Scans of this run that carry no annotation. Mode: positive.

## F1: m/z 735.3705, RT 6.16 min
[120.0809,28]  [166.0858,24]  [217.1330,86]  [219.1478,18]
[245.1274,100]  [246.1294,17]  [265.1534,39]  [329.1447,17]
[344.1958,37]  [509.2750,33]

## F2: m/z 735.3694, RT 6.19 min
[84.0819,20]  [120.0802,43]  [166.0861,24]  [214.1191,23]
[217.1344,100]  [245.1285,73]  [265.1552,33]  [344.1957,30]
[509.2749,30]  [530.2628,17]

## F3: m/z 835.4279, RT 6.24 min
[120.0800,24]  [173.1275,27]  [183.1098,27]  [201.1229,33]
[217.1340,77]  [245.1280,100]  [265.1548,42]  [344.1943,36]
[509.2743,74]  [510.2783,28]

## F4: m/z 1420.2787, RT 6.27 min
[116.0689,16]  [157.0958,12]  [217.1324,19]  [245.1272,16]
[360.1961,12]  [1101.5908,11]  [1382.2667,17]  [1382.5958,12]
[1414.4459,12]  [1420.2777,100]

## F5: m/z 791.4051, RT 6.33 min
[120.0809,84]  [129.1023,37]  [136.0748,39]  [166.0854,75]
[217.1320,88]  [219.1472,34]  [245.1282,100]  [265.1525,54]
[344.1950,38]  [509.2760,48]

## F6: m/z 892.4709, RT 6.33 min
[120.0797,29]  [185.1638,34]  [213.1599,38]  [217.1321,65]
[245.1279,100]  [265.1517,39]  [314.2064,30]  [344.1960,65]
[509.2732,87]  [510.2781,25]

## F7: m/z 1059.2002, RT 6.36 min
[116.0694,100]  [120.0818,32]  [129.0629,17]  [136.0761,49]
[143.1137,17]  [187.1432,49]  [217.1341,18]  [263.1403,23]
[299.1337,18]  [1059.2120,49]

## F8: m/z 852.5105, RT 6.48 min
[116.0731,5]  [120.0798,4]  [129.0996,3]  [142.1237,3]
[187.1425,4]  [204.0862,4]  [217.1332,5]  [245.1206,3]
[850.4802,4]  [852.5095,100]

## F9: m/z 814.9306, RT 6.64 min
[120.0807,60]  [229.1173,100]  [247.1282,28]  [258.1073,33]
[276.1327,58]  [326.1699,33]  [357.1772,45]  [405.1727,30]
[522.2501,29]  [570.2858,29]

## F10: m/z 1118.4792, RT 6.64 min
[86.0984,24]  [116.0715,100]  [120.0798,20]  [136.0762,28]
[143.1177,19]  [187.1433,23]  [229.1540,69]  [1015.4724,17]
[1104.7561,17]  [1105.2623,20]

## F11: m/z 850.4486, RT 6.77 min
[120.0807,100]  [157.1335,42]  [185.1285,47]  [229.1201,99]
[258.1078,43]  [276.1365,66]  [326.1717,49]  [357.1775,56]
[440.2051,41]  [641.3210,46]

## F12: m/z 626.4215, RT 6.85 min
[120.0775,9]  [124.0802,14]  [146.0953,8]  [177.1107,9]
[540.0096,7]  [541.0011,14]  [542.0142,12]  [622.0177,10]
[623.0298,100]  [624.0331,43]

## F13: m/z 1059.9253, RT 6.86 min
[138.0478,22]  [185.1620,19]  [213.1671,25]  [227.1011,20]
[270.1844,20]  [734.4489,24]  [813.0046,22]  [979.8674,19]
[1050.9358,20]  [1059.9243,100]

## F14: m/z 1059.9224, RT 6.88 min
[120.0837,30]  [183.1495,18]  [204.0863,24]  [225.1596,18]
[270.1798,25]  [326.1695,26]  [355.2659,19]  [989.5106,19]
[1054.6044,20]  [1059.9192,100]

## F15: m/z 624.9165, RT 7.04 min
[331.9537,4]  [393.9681,4]  [455.9876,7]  [475.9944,4]
[477.9884,7]  [540.0052,19]  [541.0081,4]  [558.0146,7]
[622.0284,100]  [623.0305,32]

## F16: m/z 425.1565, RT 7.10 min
[119.0472,20]  [123.0729,15]  [136.0854,13]  [137.0884,12]
[209.0963,11]  [251.0369,11]  [306.0991,15]  [320.0500,11]
[365.1268,11]  [425.1550,100]

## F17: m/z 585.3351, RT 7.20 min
[87.0477,8]  [123.1145,18]  [129.1043,9]  [159.0670,17]
[207.1135,9]  [216.1213,100]  [217.1253,20]  [227.1016,9]
[371.2172,12]  [585.3350,20]

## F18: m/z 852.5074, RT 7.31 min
[111.0952,18]  [116.0736,13]  [129.1085,13]  [133.0478,14]
[136.0769,12]  [165.1024,13]  [187.1452,12]  [543.8358,12]
[613.3157,12]  [852.5085,100]

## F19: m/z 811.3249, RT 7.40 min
[136.0754,4]  [162.0280,2]  [409.1627,34]  [410.1646,6]
[410.3080,2]  [425.1366,100]  [426.1391,33]  [427.1383,16]
[428.1364,4]  [485.2007,2]

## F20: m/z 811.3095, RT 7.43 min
[136.0802,2]  [286.0992,1]  [409.1608,8]  [410.1695,1]
[425.1354,100]  [426.1390,30]  [427.1369,11]  [428.1392,2]
[461.1516,1]  [602.0085,1]

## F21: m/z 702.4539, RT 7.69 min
[99.0488,11]  [103.0561,10]  [105.0743,10]  [146.0906,10]
[280.2632,26]  [281.2612,10]  [298.2726,21]  [316.2826,100]
[317.2874,30]  [318.2889,12]

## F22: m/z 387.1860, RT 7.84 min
[113.0613,10]  [119.0498,72]  [120.0515,14]  [147.1189,10]
[161.1359,12]  [175.0155,100]  [231.0779,13]  [275.0689,24]
[331.1298,55]  [332.1311,12]

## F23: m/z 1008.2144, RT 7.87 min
[156.9485,5]  [342.2122,5]  [387.1891,10]  [409.1793,14]
[558.0310,5]  [622.0284,100]  [623.0288,11]  [624.0370,8]
[947.8588,5]  [990.1928,6]

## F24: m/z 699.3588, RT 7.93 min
[102.0700,4]  [121.0869,4]  [129.1020,4]  [156.0455,3]
[156.0852,3]  [335.2540,5]  [358.1580,4]  [537.3031,8]
[538.3253,6]  [699.3551,100]

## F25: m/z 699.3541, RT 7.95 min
[84.0819,8]  [110.0728,7]  [120.0752,7]  [201.0924,7]
[377.2085,7]  [413.2373,7]  [455.9093,8]  [537.2919,12]
[538.3037,10]  [699.3569,100]

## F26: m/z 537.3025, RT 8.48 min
[102.0613,12]  [119.0510,13]  [136.0757,12]  [165.0309,11]
[179.0511,11]  [337.2878,13]  [376.0353,14]  [475.2574,12]
[502.3530,13]  [537.2985,100]

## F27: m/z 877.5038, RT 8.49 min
[104.1081,10]  [184.0717,8]  [483.2486,9]  [506.7734,6]
[542.3267,9]  [561.5844,6]  [568.3284,5]  [601.0085,5]
[698.8628,5]  [877.5047,100]

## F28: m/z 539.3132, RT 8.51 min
[104.1085,38]  [110.0707,18]  [146.9804,36]  [184.0709,13]
[191.1277,13]  [337.2736,28]  [341.1790,15]  [483.2462,100]
[484.2483,26]  [502.3264,16]

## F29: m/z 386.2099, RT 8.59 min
[83.0676,13]  [105.0694,11]  [170.1168,13]  [175.0124,24]
[227.0455,30]  [257.0570,18]  [313.1179,100]  [313.2116,11]
[314.1224,15]  [369.1806,15]

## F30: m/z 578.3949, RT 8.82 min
[155.1179,11]  [202.1794,11]  [207.0771,11]  [229.1556,11]
[276.1811,12]  [391.1875,14]  [394.1465,12]  [405.0607,12]
[444.2040,12]  [578.3949,100]

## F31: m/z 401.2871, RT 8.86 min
[75.0113,13]  [95.0860,13]  [103.0036,12]  [119.0585,12]
[120.9600,10]  [125.0039,12]  [150.0999,10]  [168.9440,11]
[267.9300,11]  [401.2872,100]

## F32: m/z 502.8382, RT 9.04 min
[89.0597,94]  [104.0555,92]  [105.0742,100]  [131.0667,89]
[220.0496,79]  [235.1387,84]  [242.9778,87]  [282.9397,87]
[303.1717,92]  [343.0508,83]

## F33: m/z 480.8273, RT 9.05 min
[89.0607,65]  [183.1529,53]  [184.9494,53]  [189.0387,51]
[221.1334,52]  [269.9908,60]  [303.1735,100]  [304.0349,49]
[333.2086,59]  [338.2800,49]

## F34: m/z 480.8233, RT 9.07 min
[89.0635,36]  [90.0664,64]  [107.0667,46]  [133.0864,45]
[177.1118,100]  [184.9603,35]  [200.9993,44]  [203.1049,34]
[257.8781,33]  [303.1674,41]

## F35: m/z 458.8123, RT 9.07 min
[89.0620,72]  [103.0923,49]  [133.0852,100]  [134.0887,66]
[170.9944,47]  [255.9977,50]  [272.9096,47]  [303.1723,58]
[303.1965,47]  [316.9803,55]

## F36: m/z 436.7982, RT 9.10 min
[91.0542,98]  [142.9450,100]  [195.0843,86]  [215.1311,72]
[258.8849,84]  [268.0895,75]  [303.1205,72]  [304.1911,70]
[362.1967,84]  [372.7575,81]

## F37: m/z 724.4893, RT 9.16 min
[86.0606,9]  [89.0653,6]  [115.9591,6]  [249.1313,5]
[305.2010,7]  [330.9042,5]  [590.8156,6]  [622.0240,7]
[720.9216,5]  [724.4875,100]

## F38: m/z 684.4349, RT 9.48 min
[89.0560,12]  [152.1482,8]  [217.0808,7]  [266.1170,8]
[438.2193,10]  [604.6995,10]  [622.0265,100]  [623.0391,14]
[656.0840,9]  [684.4370,69]

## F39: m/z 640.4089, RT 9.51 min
[110.0582,12]  [129.1029,11]  [141.0543,9]  [164.0770,9]
[166.9831,13]  [177.1142,9]  [183.1504,10]  [202.0834,8]
[259.1154,10]  [640.4106,100]

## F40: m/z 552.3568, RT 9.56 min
[127.0417,9]  [159.1229,11]  [183.0991,8]  [186.0896,10]
[201.0867,9]  [213.1264,8]  [215.0990,8]  [271.0569,7]
[465.2413,13]  [552.3568,100]

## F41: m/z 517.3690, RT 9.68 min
[111.1162,10]  [132.9882,9]  [176.1338,6]  [184.0708,10]
[206.8741,6]  [253.8676,6]  [347.9739,6]  [456.9926,6]
[489.7796,6]  [517.3701,100]

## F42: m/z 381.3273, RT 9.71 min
[111.0376,28]  [111.1183,11]  [112.0382,11]  [127.0333,18]
[129.0494,53]  [145.0424,11]  [147.0439,12]  [363.3242,12]
[365.2981,14]  [381.3292,100]

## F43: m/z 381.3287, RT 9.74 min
[100.0227,13]  [111.0380,35]  [113.0177,16]  [127.0285,14]
[129.0465,33]  [145.0431,22]  [153.0570,12]  [363.3209,18]
[364.3192,17]  [381.3278,100]

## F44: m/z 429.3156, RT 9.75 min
[130.0467,12]  [149.9489,11]  [166.0901,11]  [177.0083,12]
[199.0309,10]  [206.9913,10]  [213.1642,12]  [311.2868,28]
[313.2286,12]  [429.3190,100]

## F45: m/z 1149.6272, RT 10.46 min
[162.0767,16]  [261.0350,22]  [298.2778,12]  [534.4859,4]
[552.4969,100]  [553.4990,43]  [554.4999,8]  [598.1350,20]
[599.1588,5]  [1149.6249,19]

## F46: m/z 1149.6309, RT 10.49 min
[161.1308,12]  [261.0367,19]  [298.2967,11]  [470.2425,10]
[536.5018,10]  [552.4955,100]  [553.4997,51]  [554.5134,11]
[598.1443,15]  [1149.6243,20]

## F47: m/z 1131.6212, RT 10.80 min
[162.0751,17]  [261.0373,28]  [262.2503,30]  [263.2548,11]
[516.4791,46]  [517.4792,20]  [534.4860,100]  [535.4902,39]
[598.1375,19]  [1131.6144,35]

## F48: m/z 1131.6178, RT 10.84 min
[162.0768,22]  [261.0375,37]  [262.2516,55]  [516.4751,36]
[517.4802,21]  [534.4897,100]  [535.4890,45]  [598.1324,32]
[952.5437,17]  [1131.6088,23]

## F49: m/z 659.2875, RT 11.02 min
[96.0483,6]  [138.0546,10]  [148.1189,6]  [186.0737,5]
[309.1289,5]  [391.1685,6]  [416.9689,6]  [583.2449,11]
[638.3606,6]  [659.2891,100]

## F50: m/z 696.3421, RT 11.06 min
[337.0251,4]  [393.0824,9]  [525.1791,17]  [526.1830,5]
[581.2414,50]  [582.2475,19]  [583.2479,5]  [637.3043,33]
[638.3083,12]  [659.2872,100]

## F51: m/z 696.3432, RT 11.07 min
[337.0243,4]  [393.0856,14]  [394.0962,4]  [525.1800,15]
[581.2421,65]  [582.2439,14]  [637.3056,35]  [638.3046,12]
[659.2871,100]  [660.2862,7]

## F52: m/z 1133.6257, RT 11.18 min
[162.0749,34]  [261.0367,30]  [264.2683,28]  [518.4937,34]
[519.4929,15]  [536.5005,100]  [537.5084,32]  [538.5007,14]
[598.1357,30]  [954.5573,20]

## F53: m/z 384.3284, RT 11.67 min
[129.0439,8]  [132.0492,7]  [192.9823,7]  [230.8838,8]
[293.0251,7]  [294.7977,8]  [333.0687,8]  [348.1523,7]
[374.2334,11]  [384.3262,100]

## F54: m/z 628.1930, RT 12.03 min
[223.0632,76]  [225.0445,37]  [281.0524,32]  [299.0599,37]
[341.0167,32]  [355.0674,100]  [356.0664,47]  [357.0627,28]
[359.0333,27]  [371.1000,26]

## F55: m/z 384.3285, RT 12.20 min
[109.0675,7]  [130.0558,7]  [133.0524,5]  [192.0166,7]
[217.0456,5]  [293.9105,5]  [307.8886,6]  [326.3914,5]
[382.3322,7]  [384.3277,100]

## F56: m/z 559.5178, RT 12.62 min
[152.0380,17]  [175.0645,11]  [176.9079,10]  [184.0746,9]
[202.0665,8]  [251.1096,8]  [324.0144,10]  [342.7824,8]
[440.9585,8]  [559.5159,100]

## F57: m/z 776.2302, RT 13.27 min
[223.0621,26]  [297.0807,16]  [299.0594,45]  [300.0612,16]
[355.0702,100]  [356.0704,33]  [359.0263,22]  [371.1014,40]
[429.0938,32]  [430.0882,17]

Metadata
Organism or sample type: Solanum tuberosum
MS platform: maXis Impact
Flesh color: Red
Treatment: Baked
Strain: All Red
Material: potato tuber
Method: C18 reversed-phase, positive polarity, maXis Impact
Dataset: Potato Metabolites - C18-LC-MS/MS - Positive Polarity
